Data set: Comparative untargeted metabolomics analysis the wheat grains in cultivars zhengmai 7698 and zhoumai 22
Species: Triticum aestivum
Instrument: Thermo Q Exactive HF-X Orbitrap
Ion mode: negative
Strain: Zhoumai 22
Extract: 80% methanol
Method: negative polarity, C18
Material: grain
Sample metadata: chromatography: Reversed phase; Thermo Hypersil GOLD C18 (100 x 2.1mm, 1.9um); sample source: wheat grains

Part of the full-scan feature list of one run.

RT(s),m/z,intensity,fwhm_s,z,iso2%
78,380.7677,2.2e6,3,-,-
78,136.8906,2.2e6,2,-,-
78,306.8351,2.1e6,3,-,-
78,166.8323,2.0e6,2,-,-
78,134.8640,1.9e6,3,-,-
78,305.9189,1.3e6,2,-,-
78,201.8015,7.2e6,3,-,-
78,277.0694,6.1e6,4,-,-
78,271.1037,4.4e6,5,-,-
78,441.9346,3.8e6,2,-,-
78,515.8672,3.2e6,2,-,-
78,439.9375,3.1e6,2,-,-
78,515.0157,3.1e6,4,-,-
78,501.9379,2.9e6,2,-,-
78,318.9757,2.1e6,3,-,-
78,503.9352,2.0e6,2,-,-
78,517.8642,1.9e6,2,-,-
78,443.9317,1.6e6,2,-,-
78,495.0077,1.4e6,3,-,-
78,317.0548,1.3e6,3,-,-
79,232.9021,8.3e6,3,-,-
79,513.0185,6.6e6,4,-,-
79,219.9780,6.4e6,2,-,-
79,366.0046,5.9e6,3,-,-
79,257.9343,4.9e6,2,-,-
79,174.0450,4.0e6,3,-,-
79,368.0018,4.0e6,3,-,-
79,268.9837,3.6e6,3,-,-
79,193.8151,3.5e6,3,-,-
79,211.0819,3.3e6,4,-,-
79,231.0273,3.3e6,4,-,-
79,428.0050,3.1e6,3,-,-
79,176.0421,3.0e6,2,-,-
79,283.0671,2.8e6,4,-,-
79,110.9840,2.8e6,3,-,-
79,154.9273,2.7e6,4,-,-
79,220.0321,2.5e6,3,-,-
79,221.9753,2.4e6,2,-,-
79,259.0224,2.3e6,4,-,-
79,316.0122,2.2e6,3,-,-
79,708.1215,2.2e6,3,-,-
79,389.1329,2.2e6,2,-,-
79,279.0665,2.1e6,4,-,-
79,255.0720,2.0e6,4,-,-
79,575.0191,2.0e6,3,-,-
79,246.9860,1.9e6,2,-,-
79,266.0882,1.8e6,4,-,-
79,710.1186,1.8e6,2,-,-
79,313.1253,1.7e6,2,-,-
79,241.0117,1.6e6,4,-,-
79,236.0457,1.4e6,2,-,-
79,140.0107,1.4e6,4,-,-
79,249.0558,1.3e6,3,-,-
79,175.0464,9.4e6,2,-,-
79,218.0256,8.8e6,2,-,-
79,225.0612,8.8e6,4,-,-
79,168.9803,8.2e6,4,-,-
79,219.0982,6.8e6,3,-,-
79,355.0882,6.2e6,4,-,-
79,171.0055,5.7e6,4,-,-
79,307.1147,4.9e6,3,-,-
79,319.0909,4.7e6,2,-,-
79,247.0588,4.1e6,3,-,-
79,124.9902,4.1e6,3,-,-
79,300.0489,4.0e6,4,-,-
79,293.0991,3.8e6,3,-,-
79,367.0647,3.7e6,2,-,-
79,176.9352,3.5e6,3,-,-
79,261.0381,3.4e6,4,-,-
79,273.0382,3.4e6,4,-,-
79,176.0556,3.2e6,3,-,-
79,280.0356,2.2e6,3,-,-
79,337.0543,2.1e6,2,-,-
79,244.0673,2.1e6,2,-,-
79,696.1880,2.1e6,3,-,-
79,105.0181,2.1e6,7,-,-
79,269.0879,2.0e6,5,-,-
79,228.0637,1.9e6,4,-,-
79,162.0400,1.8e6,4,-,-
79,203.0666,1.7e6,3,-,-
79,163.0602,1.6e6,15,-,-
79,259.0130,1.4e6,4,-,-
80,221.0660,9.9e6,14,-,-
80,583.1279,9.4e6,4,1,-
80,154.0444,8.3e6,2,-,-
80,271.0493,6.5e6,3,-,-
80,227.0769,4.3e6,6,-,-
80,193.0128,4.2e6,2,-,-
80,513.1224,3.4e6,3,-,-
80,170.0285,3.3e6,3,-,-
80,118.0498,3.3e6,4,-,-
80,132.0400,3.1e6,3,-,-
80,343.1246,2.9e6,3,-,-
80,338.0666,2.9e6,3,-,-
80,250.0930,2.5e6,2,-,-
80,260.0887,2.4e6,3,-,-
80,182.9961,1.6e6,2,-,-
80,516.1612,1.6e6,2,-,-
80,197.0659,9.9e6,10,-,-
80,613.0710,9.4e6,2,-,-
80,162.0763,9.2e6,2,-,-
80,495.1121,8.0e6,4,1,-
80,517.1637,5.7e6,2,1,-
80,453.1012,4.8e6,3,-,-
80,606.0744,4.7e6,3,-,-
80,379.0715,4.3e6,5,-,-
80,114.0297,3.8e6,3,-,-
80,556.1642,3.6e6,2,-,-
80,494.1651,3.0e6,2,-,-
80,256.0591,2.6e6,5,-,-
80,560.1475,2.1e6,3,-,-
80,308.0989,1.9e6,6,-,-
80,190.0714,1.6e6,3,-,-
81,473.1626,9.0e6,4,1,-
81,537.1679,8.6e6,3,1,-
81,679.2166,7.3e6,9,1,-
81,656.2175,6.5e6,2,1,37
81,603.1434,6.3e6,16,-,-
81,998.3324,6.0e6,3,1,50
81,415.1457,6.0e6,13,-,-
81,1115.4128,5.9e6,2,-,-
81,953.3597,5.6e6,2,-,-
81,437.0963,5.0e6,2,-,-
81,722.2012,4.9e6,5,-,-
81,474.1465,4.9e6,3,-,-
81,1277.4630,4.0e6,2,-,-
81,587.1587,4.0e6,3,-,-
81,657.1654,3.9e6,7,-,-
81,349.0904,3.5e6,3,-,-
81,718.2184,2.8e6,5,-,-
81,189.0874,2.7e6,7,-,-
81,581.1936,2.6e6,3,-,-
81,749.2121,2.6e6,4,-,-
81,407.0956,2.3e6,3,-,-
81,379.0378,2.0e6,5,-,-
81,1160.3848,7.1e6,3,1,48
81,699.2197,4.2e6,9,-,-
81,615.1536,4.1e6,11,-,-
81,579.1778,4.1e6,7,-,-
81,836.2808,3.5e6,2,-,-
81,599.1493,3.1e6,7,-,-
81,1026.3000,2.9e6,9,-,-
81,379.2171,2.4e6,3,-,-
81,741.2301,2.4e6,7,-,-
81,781.2016,2.2e6,2,-,-
81,134.7873,2.0e6,10,-,-
81,540.8966,1.4e6,2,-,-
81,743.2458,1.4e6,5,-,-
82,327.0931,8.7e6,11,-,-
82,635.2159,7.6e6,13,-,-
82,539.3680,6.1e6,2,1,33
82,379.0605,5.8e6,3,-,-
82,661.2064,5.7e6,10,-,-
82,477.1467,5.2e6,6,-,-
82,379.0538,4.3e6,5,-,-
82,499.1528,3.5e6,11,-,-
82,691.1849,2.7e6,7,-,-
82,134.7842,2.5e6,7,-,-
82,1322.4358,2.5e6,4,-,-
82,565.1618,2.4e6,10,-,-
82,1188.3525,2.2e6,3,-,-
82,372.0936,1.9e6,11,-,-
82,807.2743,1.7e6,3,-,-
82,119.0333,5.3e6,3,-,-
82,191.0662,5.0e6,8,-,-
82,538.8999,4.5e6,3,-,-
82,865.2421,4.3e6,12,1,-
82,636.1977,2.5e6,8,-,-
82,116.0341,2.3e6,10,-,-
82,313.1140,2.2e6,12,-,-
82,644.2173,2.2e6,9,-,-
82,279.0388,2.1e6,3,-,-
82,300.9933,2.0e6,10,-,-
82,398.1301,1.7e6,12,-,-
82,376.6296,1.6e6,2,-,-
83,1027.2966,3.3e6,10,-,-
83,144.0292,2.8e6,12,-,-
83,218.0664,2.4e6,7,-,-
83,693.2571,2.2e6,10,-,-
83,290.0882,1.9e6,10,-,-
83,676.1865,1.8e6,4,-,-
83,213.0166,1.5e6,7,-,-
83,640.2026,1.4e6,7,-,-
83,1205.3591,9.1e6,10,1,59
83,281.0877,8.7e6,10,-,-
83,729.2319,8.5e6,7,1,-
83,810.2463,5.3e6,11,-,-
83,203.0191,5.2e6,10,-,-
83,539.3617,4.0e6,5,-,-
83,688.1716,3.9e6,9,-,-
83,285.0649,3.7e6,6,-,-
83,300.9889,3.6e6,6,-,-
83,486.1469,3.5e6,10,-,-
83,533.1724,3.2e6,11,-,-
83,786.2567,2.7e6,5,-,-
83,934.2978,2.7e6,7,-,-
83,648.2472,2.6e6,6,-,-
83,166.0171,2.3e6,9,-,-
83,728.2112,2.2e6,10,-,-
83,874.2751,2.1e6,7,-,-
83,331.0668,2.1e6,8,-,-
83,531.2041,1.7e6,7,-,-
83,831.2627,1.7e6,4,-,-
83,499.1708,1.6e6,4,-,-
84,297.0826,9.7e6,10,-,-
84,521.1718,7.8e6,10,-,-
84,639.1915,6.0e6,16,-,-
84,188.0557,5.9e6,8,-,-
84,193.0710,5.7e6,6,-,-
84,204.0871,5.6e6,5,-,-
84,461.1509,5.3e6,13,-,-
84,113.0230,4.5e6,9,-,-
84,341.1467,3.8e6,7,-,-
84,177.0396,3.7e6,16,-,-
84,1035.3255,3.5e6,6,-,-
84,341.0701,3.3e6,5,-,-
84,217.0349,3.0e6,7,-,-
84,605.1576,2.8e6,11,-,-
84,545.2199,2.8e6,8,-,-
84,371.1193,2.7e6,9,-,-
84,311.0984,2.7e6,10,-,-
84,695.2231,2.6e6,10,-,-
84,175.0240,2.5e6,11,-,-
84,539.2285,2.3e6,5,-,-
84,163.0239,2.2e6,12,-,-
84,1011.3403,2.2e6,10,-,-
84,665.1473,2.1e6,11,-,-
84,812.2688,2.0e6,4,-,-
84,235.0456,2.0e6,7,-,-
84,357.0858,2.0e6,12,-,-
84,269.0769,1.8e6,10,-,-
84,129.9321,1.5e6,9,-,-
84,152.9853,1.5e6,7,-,-
84,972.2980,1.5e6,4,-,-
84,259.0571,1.5e6,7,-,-
84,255.0543,1.5e6,7,-,-
85,671.2047,9.3e6,8,1,-
85,445.1195,7.2e6,5,-,-
85,850.2254,5.8e6,10,1,-
85,604.1816,5.3e6,11,-,-
85,119.0337,5.0e6,9,-,-
85,221.0298,4.9e6,10,-,-
85,323.0983,4.7e6,12,-,-
85,578.1940,4.5e6,9,-,-
85,145.0132,3.7e6,10,-,-
85,785.2566,3.2e6,10,-,-
85,548.9249,3.1e6,6,-,-
85,195.0326,3.0e6,10,-,-
85,131.0339,2.4e6,22,-,-
85,1106.3093,2.2e6,16,-,-
85,825.2536,2.0e6,9,-,-
85,1107.3450,2.0e6,5,-,-
85,115.9235,1.7e6,8,-,-
85,125.7927,1.5e6,11,-,-
85,607.1716,7.5e6,6,1,-
85,111.9259,6.9e6,10,-,-
85,491.1614,6.7e6,11,-,-
85,323.0284,6.3e6,21,-,-
85,1129.3661,6.2e6,8,1,-
85,740.2474,6.0e6,10,-,-
85,502.9475,4.0e6,7,-,-
85,637.2171,4.0e6,10,1,-
85,111.9284,3.8e6,10,-,-
85,806.2703,3.1e6,9,-,-
85,223.0279,2.8e6,7,-,-
85,417.1252,2.7e6,14,-,-
85,203.1031,2.5e6,13,-,-
85,662.2107,2.5e6,10,-,-
85,670.2136,2.4e6,9,-,-
85,154.9976,2.4e6,8,-,-
85,187.0241,2.3e6,8,-,-
85,595.1884,2.1e6,5,-,-
85,411.0601,2.0e6,6,-,-
85,112.0397,2.0e6,9,-,-
85,158.0449,1.9e6,7,-,-
85,125.7901,1.9e6,11,-,-
85,666.2496,1.9e6,11,-,-
85,1189.3486,1.9e6,11,-,-
85,519.1564,1.7e6,12,-,-
85,664.2303,1.7e6,10,-,-
85,857.2414,1.5e6,3,-,-
85,1367.4156,1.4e6,11,-,-
86,1151.3721,9.4e6,11,1,-
86,471.1354,6.6e6,9,-,-
86,272.0888,5.8e6,13,-,-
86,653.2151,5.8e6,13,1,98
86,337.0778,5.6e6,10,-,-
86,1331.4347,5.5e6,10,1,-
86,645.1885,5.0e6,10,1,-
86,873.2727,5.0e6,9,-,-
86,1313.4257,4.6e6,11,1,37
86,648.1989,4.6e6,12,-,-
86,447.1359,4.4e6,10,-,-
86,695.1891,4.3e6,10,-,-
86,623.2039,4.2e6,11,-,-
86,387.0914,3.8e6,9,-,-
86,230.0666,3.6e6,5,-,-
86,1187.3469,3.6e6,12,-,-
86,485.1510,3.1e6,10,-,-
86,693.2103,3.0e6,10,-,-
86,112.0374,3.0e6,10,-,-
86,144.0444,2.9e6,6,-,-
86,686.2337,2.4e6,11,-,-
86,160.0605,2.4e6,10,-,-
86,633.1860,2.4e6,3,-,-
86,1475.4779,2.2e6,10,-,-
86,801.2468,2.1e6,13,-,-
86,967.3162,2.0e6,4,-,-
86,325.1143,2.0e6,6,-,-
86,715.2399,2.0e6,9,-,-
86,925.2426,1.9e6,15,-,-
86,522.1774,1.6e6,12,-,-
86,1493.4871,1.6e6,9,-,-
86,561.1674,5.0e6,10,-,-
86,864.2479,4.3e6,10,-,-
86,799.2735,3.1e6,10,-,-
86,647.2027,2.8e6,8,-,-
86,811.2484,2.2e6,12,-,-
86,611.1450,2.0e6,9,-,-
86,549.3990,1.8e6,8,-,-
86,502.1776,1.6e6,5,-,-
86,347.0592,1.5e6,13,-,-
86,261.0072,1.4e6,3,-,-
87,133.0406,7.0e6,8,-,-
87,1025.2959,6.3e6,12,-,-
87,191.0284,4.9e6,3,-,-
87,589.1618,4.5e6,13,1,-
87,933.2937,3.9e6,10,-,-
87,159.0289,3.1e6,10,-,-
87,130.0498,2.6e6,9,-,-
87,794.2575,2.3e6,8,-,-
87,162.0762,2.3e6,9,-,-
87,340.9871,3.2e6,5,-,-
87,538.8971,2.5e6,5,-,-
87,503.2305,2.4e6,3,-,-
87,723.1735,2.3e6,13,-,-
87,875.2863,2.0e6,12,-,-
87,1153.3774,2.0e6,10,-,-
87,769.2259,1.8e6,11,-,-
87,737.2361,1.7e6,20,-,-
87,376.9445,1.7e6,6,-,-
88,539.1764,6.5e6,5,-,-
88,707.2730,2.3e6,10,-,-
89,341.0844,9.8e6,13,-,-
89,341.1281,7.7e6,4,-,-
89,133.0211,6.4e6,6,-,-
89,341.1402,5.7e6,5,-,-
89,503.2182,4.9e6,10,-,-
89,377.1078,4.6e6,3,-,-
89,221.5644,4.4e6,8,-,-
89,539.2013,3.6e6,5,-,-
89,344.1164,3.4e6,14,-,-
89,341.0565,2.9e6,12,-,-
89,377.1222,2.9e6,4,-,-
89,153.0547,2.3e6,5,-,-
89,643.1741,2.3e6,6,-,-
89,387.1522,2.3e6,3,-,-
89,549.2316,2.2e6,7,-,-
89,539.0360,1.8e6,5,-,-
89,781.2017,1.4e6,10,-,-
89,961.2880,1.4e6,12,-,-
89,241.0350,4.4e6,6,-,-
89,690.2098,4.3e6,10,1,-
89,502.9555,3.5e6,4,-,-
89,528.1570,3.2e6,9,-,-
89,191.0292,2.7e6,3,-,-
89,976.2912,2.0e6,8,-,-
89,197.0449,2.0e6,6,-,-
89,386.9751,1.9e6,4,-,-
89,885.2574,1.7e6,9,-,-
89,341.4413,1.6e6,5,-,-
89,723.2061,1.5e6,9,-,-
89,1033.8290,1.5e6,10,-,-
89,296.1069,1.4e6,6,-,-
90,142.0499,6.6e6,13,-,-
90,133.0419,6.3e6,14,-,-
90,340.9978,4.4e6,6,-,-
90,975.7898,4.2e6,7,-,-
90,113.0230,4.1e6,5,-,-
90,1057.3165,2.7e6,9,-,-
90,132.9335,2.6e6,6,-,-
90,502.9650,2.5e6,6,-,-
90,943.2546,2.4e6,15,-,-
90,813.2368,2.3e6,7,2,-
90,191.0692,2.1e6,4,-,-
90,340.7826,1.7e6,6,-,-
90,538.9198,1.7e6,5,-,-
90,549.4130,1.6e6,4,-,-
90,1308.3999,1.6e6,9,-,-
90,502.5773,1.5e6,7,-,-
90,386.9811,1.4e6,5,-,-
90,649.1821,1.4e6,4,-,-
90,132.9856,6.1e6,6,-,-
90,1056.3141,5.0e6,8,2,-
90,1105.3064,4.8e6,16,-,-
90,116.0705,2.7e6,13,-,-
90,341.4317,1.7e6,4,-,-
91,133.0197,6.9e6,7,-,-
91,274.1046,1.9e6,4,-,-
91,1227.3740,1.4e6,3,2,-
